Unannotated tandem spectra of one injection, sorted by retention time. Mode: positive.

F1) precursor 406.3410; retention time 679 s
m/z 147.0696 (274)
m/z 153.0231 (999)
m/z 154.0248 (82)
m/z 177.0490 (104)
m/z 238.1319 (97)
m/z 239.1694 (104)
m/z 270.1355 (70)
m/z 292.8265 (109)
m/z 360.3363 (398)
m/z 368.3924 (102)

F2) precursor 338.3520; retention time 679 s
m/z 69.0733 (544)
m/z 79.0609 (455)
m/z 81.0737 (750)
m/z 83.0903 (667)
m/z 93.0744 (981)
m/z 95.0893 (715)
m/z 97.0680 (392)
m/z 97.1060 (999)
m/z 107.0886 (440)
m/z 265.0285 (312)

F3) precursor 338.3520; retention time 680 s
m/z 69.0729 (915)
m/z 77.0402 (410)
m/z 79.0600 (579)
m/z 83.0889 (776)
m/z 93.0740 (799)
m/z 95.0898 (999)
m/z 97.1035 (875)
m/z 107.0906 (828)
m/z 111.0899 (455)
m/z 121.1055 (467)

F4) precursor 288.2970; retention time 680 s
m/z 70.0669 (416)
m/z 88.0795 (999)
m/z 102.0996 (153)
m/z 106.0901 (279)
m/z 147.0653 (124)
m/z 181.0130 (111)
m/z 226.2643 (258)
m/z 270.2840 (218)
m/z 271.2855 (147)
m/z 288.2973 (454)

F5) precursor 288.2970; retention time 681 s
m/z 70.0633 (76)
m/z 70.0707 (137)
m/z 71.0925 (90)
m/z 86.0649 (104)
m/z 88.0804 (999)
m/z 102.0951 (313)
m/z 106.0896 (500)
m/z 245.9787 (88)
m/z 270.2953 (370)
m/z 288.2961 (224)

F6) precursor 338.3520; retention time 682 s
m/z 69.0747 (406)
m/z 79.0591 (314)
m/z 81.0761 (723)
m/z 82.0754 (339)
m/z 83.0896 (945)
m/z 93.0739 (463)
m/z 95.0901 (999)
m/z 97.1045 (548)
m/z 107.0905 (588)
m/z 111.1216 (319)

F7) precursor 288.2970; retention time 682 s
m/z 70.0688 (211)
m/z 85.1060 (73)
m/z 88.0799 (999)
m/z 89.0845 (155)
m/z 102.1420 (96)
m/z 106.0905 (88)
m/z 124.0941 (68)
m/z 156.9719 (135)
m/z 244.2719 (66)
m/z 288.2986 (120)

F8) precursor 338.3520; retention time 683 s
m/z 69.0758 (514)
m/z 81.0745 (753)
m/z 83.0907 (878)
m/z 86.0642 (443)
m/z 91.0581 (597)
m/z 93.0753 (691)
m/z 95.0886 (611)
m/z 97.1061 (999)
m/z 107.0919 (391)
m/z 111.1223 (438)

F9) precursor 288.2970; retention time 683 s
m/z 70.0688 (495)
m/z 85.1081 (149)
m/z 88.0804 (999)
m/z 102.0944 (179)
m/z 106.0869 (111)
m/z 106.0940 (330)
m/z 134.0971 (120)
m/z 157.9721 (92)
m/z 209.9485 (102)
m/z 270.2890 (215)

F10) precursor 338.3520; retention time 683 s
m/z 79.0572 (505)
m/z 81.0754 (662)
m/z 83.0889 (339)
m/z 93.0741 (740)
m/z 95.0896 (455)
m/z 97.1054 (999)
m/z 107.0894 (436)
m/z 114.0989 (348)
m/z 121.1062 (424)
m/z 135.1224 (583)

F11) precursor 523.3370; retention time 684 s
m/z 95.0909 (199)
m/z 109.1051 (217)
m/z 123.1198 (193)
m/z 135.1196 (185)
m/z 365.2752 (236)
m/z 381.3082 (649)
m/z 382.3101 (279)
m/z 403.2956 (281)
m/z 463.3175 (999)
m/z 464.3257 (184)

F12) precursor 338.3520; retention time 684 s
m/z 77.0401 (563)
m/z 79.0589 (372)
m/z 81.0749 (617)
m/z 83.0903 (999)
m/z 93.0763 (346)
m/z 95.0900 (321)
m/z 97.0700 (484)
m/z 97.1052 (366)
m/z 107.0901 (336)
m/z 135.1210 (392)

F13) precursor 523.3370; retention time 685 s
m/z 95.0911 (182)
m/z 109.1043 (101)
m/z 135.1228 (119)
m/z 381.3109 (410)
m/z 382.3159 (103)
m/z 403.2966 (269)
m/z 404.2949 (107)
m/z 463.3157 (999)
m/z 464.3233 (168)
m/z 523.3377 (261)

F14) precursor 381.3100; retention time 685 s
m/z 73.0514 (387)
m/z 79.0587 (407)
m/z 81.0724 (435)
m/z 83.0894 (999)
m/z 93.0747 (487)
m/z 95.0907 (884)
m/z 97.0700 (435)
m/z 97.1048 (505)
m/z 121.1076 (505)
m/z 135.1225 (645)

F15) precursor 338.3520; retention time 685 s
m/z 69.0726 (554)
m/z 79.0593 (641)
m/z 81.0739 (615)
m/z 83.0901 (999)
m/z 93.0742 (407)
m/z 95.0898 (825)
m/z 97.0687 (530)
m/z 97.1043 (369)
m/z 107.0891 (367)
m/z 135.1235 (411)

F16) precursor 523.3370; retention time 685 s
m/z 95.0895 (132)
m/z 159.0700 (148)
m/z 265.2630 (136)
m/z 365.2723 (171)
m/z 381.3147 (294)
m/z 382.3123 (155)
m/z 403.2920 (312)
m/z 404.2937 (103)
m/z 463.3160 (999)
m/z 523.3435 (245)

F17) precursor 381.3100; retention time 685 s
m/z 79.0572 (264)
m/z 83.0891 (537)
m/z 91.0573 (302)
m/z 93.0754 (409)
m/z 95.0900 (486)
m/z 97.1047 (999)
m/z 107.0896 (479)
m/z 114.0964 (390)
m/z 121.1051 (544)
m/z 135.1230 (479)

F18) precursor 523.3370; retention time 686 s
m/z 83.0890 (164)
m/z 95.0903 (191)
m/z 135.1218 (93)
m/z 159.0698 (158)
m/z 365.2732 (348)
m/z 381.3111 (618)
m/z 382.3036 (110)
m/z 403.2900 (234)
m/z 463.3133 (999)
m/z 464.3193 (261)

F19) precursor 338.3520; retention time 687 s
m/z 67.0575 (477)
m/z 79.0579 (547)
m/z 81.0747 (910)
m/z 83.0884 (819)
m/z 93.0757 (999)
m/z 95.0922 (861)
m/z 97.0706 (398)
m/z 97.1036 (543)
m/z 107.0901 (529)
m/z 121.1058 (423)

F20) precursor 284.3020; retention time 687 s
m/z 72.0480 (73)
m/z 95.0898 (9)
m/z 100.0797 (46)
m/z 102.0956 (68)
m/z 114.0964 (11)
m/z 116.1112 (144)
m/z 117.1165 (8)
m/z 130.1276 (56)
m/z 144.1431 (16)
m/z 284.3037 (999)

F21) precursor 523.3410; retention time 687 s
m/z 81.0726 (186)
m/z 95.0863 (470)
m/z 181.0530 (155)
m/z 265.2617 (157)
m/z 365.2736 (321)
m/z 381.3133 (402)
m/z 403.2956 (236)
m/z 463.3099 (999)
m/z 464.3217 (329)
m/z 465.3191 (192)

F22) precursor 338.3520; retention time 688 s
m/z 69.0721 (463)
m/z 79.0585 (296)
m/z 81.0729 (659)
m/z 83.0893 (690)
m/z 93.0733 (999)
m/z 95.0898 (819)
m/z 97.0665 (594)
m/z 97.1064 (287)
m/z 107.0891 (651)
m/z 109.1083 (494)

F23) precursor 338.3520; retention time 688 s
m/z 69.0744 (604)
m/z 79.0585 (343)
m/z 81.0732 (688)
m/z 83.0885 (609)
m/z 93.0724 (982)
m/z 95.0895 (979)
m/z 97.1067 (999)
m/z 107.0897 (316)
m/z 111.0846 (437)
m/z 121.1058 (402)

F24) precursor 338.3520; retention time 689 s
m/z 69.0748 (335)
m/z 79.0589 (400)
m/z 81.0733 (500)
m/z 83.0891 (999)
m/z 93.0725 (805)
m/z 95.0901 (458)
m/z 97.0690 (339)
m/z 97.1060 (621)
m/z 111.0865 (370)
m/z 121.1084 (322)

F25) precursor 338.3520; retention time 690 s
m/z 79.0574 (350)
m/z 81.0749 (529)
m/z 83.0913 (604)
m/z 93.0737 (999)
m/z 95.0901 (826)
m/z 97.1039 (375)
m/z 107.0888 (645)
m/z 109.1054 (541)
m/z 121.1070 (317)
m/z 149.1427 (403)

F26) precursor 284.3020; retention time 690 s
m/z 71.0886 (10)
m/z 72.0479 (82)
m/z 81.0770 (8)
m/z 95.0898 (12)
m/z 100.0800 (29)
m/z 102.0961 (74)
m/z 116.1118 (114)
m/z 130.1284 (53)
m/z 144.1467 (15)
m/z 284.3034 (999)

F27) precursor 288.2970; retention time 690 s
m/z 70.0694 (531)
m/z 86.1035 (159)
m/z 88.0797 (999)
m/z 102.0933 (63)
m/z 103.0582 (62)
m/z 106.0910 (422)
m/z 156.9711 (74)
m/z 270.2847 (97)
m/z 272.1452 (92)
m/z 288.2990 (597)

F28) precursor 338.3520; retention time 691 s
m/z 79.0581 (541)
m/z 81.0741 (456)
m/z 83.0896 (388)
m/z 93.0734 (999)
m/z 95.0887 (532)
m/z 97.0702 (289)
m/z 97.1025 (305)
m/z 100.0802 (302)
m/z 107.0878 (371)
m/z 109.1053 (275)

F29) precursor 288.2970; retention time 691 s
m/z 70.0696 (284)
m/z 86.1045 (158)
m/z 88.0811 (919)
m/z 89.0809 (134)
m/z 91.0536 (141)
m/z 102.0953 (229)
m/z 106.0915 (999)
m/z 107.0925 (419)
m/z 198.1940 (119)
m/z 288.2986 (388)

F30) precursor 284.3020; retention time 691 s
m/z 72.0485 (44)
m/z 85.1052 (11)
m/z 100.0795 (28)
m/z 102.0963 (65)
m/z 116.1116 (108)
m/z 130.1263 (27)
m/z 131.1286 (12)
m/z 144.1376 (17)
m/z 156.9677 (13)
m/z 284.3038 (999)
